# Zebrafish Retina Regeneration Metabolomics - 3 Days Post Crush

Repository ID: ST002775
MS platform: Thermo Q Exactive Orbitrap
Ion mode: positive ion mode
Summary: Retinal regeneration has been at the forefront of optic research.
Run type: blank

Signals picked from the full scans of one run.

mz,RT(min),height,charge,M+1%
152.036,8.44,2.1e5,-,-
111.010,8.44,1.6e5,-,-
246.945,8.44,1.5e5,-,-
204.957,8.44,1.3e5,-,-
268.960,8.44,7.1e4,-,-
210.923,8.44,7.0e4,-,-
278.910,8.44,6.1e4,-,-
228.933,8.44,5.8e4,-,-
151.035,8.46,1.7e6,1,6
110.009,8.46,1.2e6,1,4
128.019,8.46,1.0e6,1,14
241.999,8.46,9.7e4,-,-
179.991,8.46,9.4e4,-,-
272.944,8.46,8.2e4,-,-
82.014,8.46,5.8e4,-,-
151.997,8.46,5.7e4,-,-
192.062,8.47,1.7e5,-,-
169.046,8.47,1.3e5,-,-
203.007,8.47,1.0e5,-,-
206.952,8.47,8.2e4,-,-
146.030,8.47,6.3e4,-,-
178.958,8.49,7.2e4,-,-
217.107,8.53,5.2e6,-,-
142.026,8.60,1.0e5,-,-
114.092,8.66,5.9e6,-,-
178.059,8.68,6.4e4,-,-
107.967,8.73,1.1e5,-,-
158.964,8.77,1.7e5,-,-
90.977,8.80,3.9e5,-,-
80.948,8.80,6.6e4,-,-
226.951,8.82,3.5e5,-,-
178.993,8.87,7.5e4,-,-
158.964,8.91,1.8e5,-,-
278.893,8.94,6.8e4,-,-
226.900,9.00,1.5e5,-,-
356.909,9.00,7.9e4,-,-
150.128,9.01,2.1e5,-,-
294.888,9.01,1.3e5,-,-
316.321,9.01,8.0e4,-,-
384.967,9.07,1.7e5,-,-
307.083,9.07,1.5e5,2,24
613.159,9.07,1.1e5,-,-
406.949,9.07,8.4e4,-,-
125.986,9.08,2.8e6,-,-
362.985,9.08,3.4e5,-,-
204.918,9.12,1.6e5,-,-
222.929,9.12,9.1e4,-,-
468.919,9.12,5.9e4,-,-
125.986,9.14,7.0e6,-,-
104.107,9.14,5.3e5,-,-
356.858,9.14,8.2e4,-,-
177.958,9.15,1.5e5,-,-
218.984,9.15,7.7e4,-,-
114.092,9.19,6.2e6,-,-
217.107,9.19,5.4e6,-,-
323.931,9.19,9.9e4,-,-
480.850,9.19,7.7e4,-,-
441.958,9.19,6.9e4,-,-
341.003,9.21,1.0e6,1,7
282.905,9.21,9.8e5,1,5
208.039,9.21,4.6e5,1,9
185.023,9.21,2.9e5,-,-
396.961,9.21,9.0e4,-,-
274.916,9.21,7.4e4,-,-
412.868,9.21,6.9e4,-,-
322.992,9.21,6.4e4,-,-
530.890,9.21,6.0e4,-,-
358.029,9.21,5.8e4,-,-
125.986,9.22,9.5e6,-,-
214.917,9.22,1.5e6,1,4
232.928,9.22,9.3e5,-,-
362.886,9.22,2.5e5,-,-
344.875,9.22,2.4e5,-,-
129.979,9.22,2.4e5,-,-
318.876,9.22,1.9e5,-,-
250.939,9.22,1.8e5,-,-
336.886,9.22,1.6e5,-,-
412.862,9.22,1.4e5,-,-
419.976,9.22,1.3e5,-,-
188.918,9.22,1.0e5,-,-
162.007,9.22,9.0e4,-,-
516.821,9.22,8.9e4,-,-
171.006,9.22,8.4e4,-,-
404.874,9.22,7.1e4,-,-
385.902,9.22,6.7e4,-,-
145.000,9.22,6.3e4,-,-
266.889,9.22,6.2e4,-,-
380.896,9.22,5.9e4,-,-
524.815,9.22,5.7e4,-,-
84.960,9.24,2.6e6,-,-
474.833,9.24,1.2e5,-,-
102.971,9.24,1.1e5,-,-
88.953,9.24,7.0e4,-,-
129.981,9.24,6.8e4,-,-
114.066,9.26,2.3e6,-,-
118.087,9.26,1.9e6,-,-
204.123,9.26,1.3e5,-,-
122.071,9.26,7.5e4,-,-
99.532,9.28,9.6e4,-,-
125.986,9.29,9.9e6,1,3
167.013,9.29,3.6e6,1,5
143.997,9.29,2.0e6,-,-
255.944,9.29,6.7e5,-,-
273.954,9.29,3.4e5,-,-
173.081,9.29,3.2e5,-,-
394.858,9.29,1.6e5,-,-
296.970,9.29,1.5e5,-,-
454.851,9.29,1.4e5,-,-
462.845,9.29,1.1e5,-,-
448.834,9.29,1.0e5,-,-
416.839,9.29,6.8e4,-,-
430.873,9.29,6.5e4,-,-
386.863,9.31,2.3e5,-,-
90.526,9.31,1.0e5,-,-
79.018,9.31,7.5e4,-,-
218.910,9.31,6.8e4,-,-
125.989,9.33,6.9e4,-,-
300.915,9.35,4.5e5,-,-
256.906,9.40,1.3e5,-,-
136.931,9.40,8.1e4,-,-
230.890,9.40,6.3e4,-,-
125.986,9.42,7.7e6,-,-
248.900,9.42,6.3e4,-,-
307.915,9.42,5.7e4,-,-
152.947,9.43,7.7e5,-,-
350.892,9.43,4.2e5,-,-
193.974,9.43,2.5e5,-,-
170.958,9.43,1.8e5,-,-
145.097,9.43,6.5e4,-,-
217.107,9.45,5.3e6,-,-
522.838,9.45,5.8e4,-,-
173.081,9.47,3.3e5,-,-
334.876,9.49,5.9e4,-,-
324.893,9.54,2.4e5,-,-
217.107,9.57,5.1e6,-,-
418.880,9.57,1.3e5,-,-
104.107,9.61,1.8e6,-,-
118.087,9.61,6.6e5,-,-
162.112,9.61,1.6e5,-,-
136.062,9.61,1.3e5,-,-
114.092,9.62,6.0e6,-,-
158.964,9.64,5.6e4,-,-
173.081,9.71,3.5e5,-,-
195.968,9.73,1.0e5,-,-
158.964,9.76,7.0e4,-,-
135.102,9.78,2.6e6,-,-
392.880,9.78,9.9e4,-,-
217.107,9.85,5.0e6,-,-
220.934,9.85,8.2e5,-,-
160.181,9.87,1.1e5,-,-
158.964,9.87,8.7e4,-,-
112.112,9.87,6.3e4,-,-
146.165,9.89,2.6e6,1,8
129.139,9.89,1.9e5,-,-
298.877,9.89,1.2e5,-,-
226.900,9.92,1.4e5,-,-
217.107,9.96,5.1e6,-,-
173.081,9.97,3.2e5,-,-
217.107,10.06,5.1e6,-,-
114.092,10.10,6.2e6,-,-
173.081,10.11,3.3e5,-,-
294.888,10.11,1.2e5,-,-
217.107,10.13,5.1e6,-,-
125.986,10.15,2.9e6,-,-
271.916,10.17,8.4e4,-,-
366.865,10.17,6.3e4,-,-
217.107,10.24,5.3e6,-,-
460.868,10.24,6.6e4,-,-
240.963,10.24,6.1e4,-,-
182.985,10.25,4.1e5,-,-
124.097,10.25,2.1e5,-,-
200.974,10.29,5.6e4,-,-
173.081,10.32,3.4e5,-,-
114.092,10.34,5.7e6,-,-
135.102,10.37,2.6e6,-,-
125.986,10.37,2.5e6,-,-
356.909,10.39,1.2e5,-,-
144.066,10.39,1.0e5,-,-
104.107,10.44,2.1e5,-,-
122.097,10.53,2.2e6,-,-
190.144,10.53,1.3e6,-,-
173.081,10.57,3.2e5,-,-
104.107,10.58,3.8e5,-,-
113.964,10.62,8.4e4,-,-
200.975,10.62,7.6e4,-,-
141.959,10.76,7.4e5,1,4
173.081,10.76,3.3e5,-,-
191.147,10.76,1.2e5,-,-
217.107,10.78,5.2e6,-,-
159.969,10.81,2.3e5,-,-
288.289,10.83,2.2e5,-,-
217.107,10.88,5.0e6,-,-
288.922,10.92,7.5e5,-,-
158.964,10.92,2.2e5,-,-
236.907,10.92,5.9e4,-,-
424.896,10.92,5.7e4,-,-
398.897,10.93,6.2e4,-,-
173.081,10.95,3.4e5,-,-
114.092,10.99,6.0e6,-,-
278.893,10.99,8.1e4,-,-
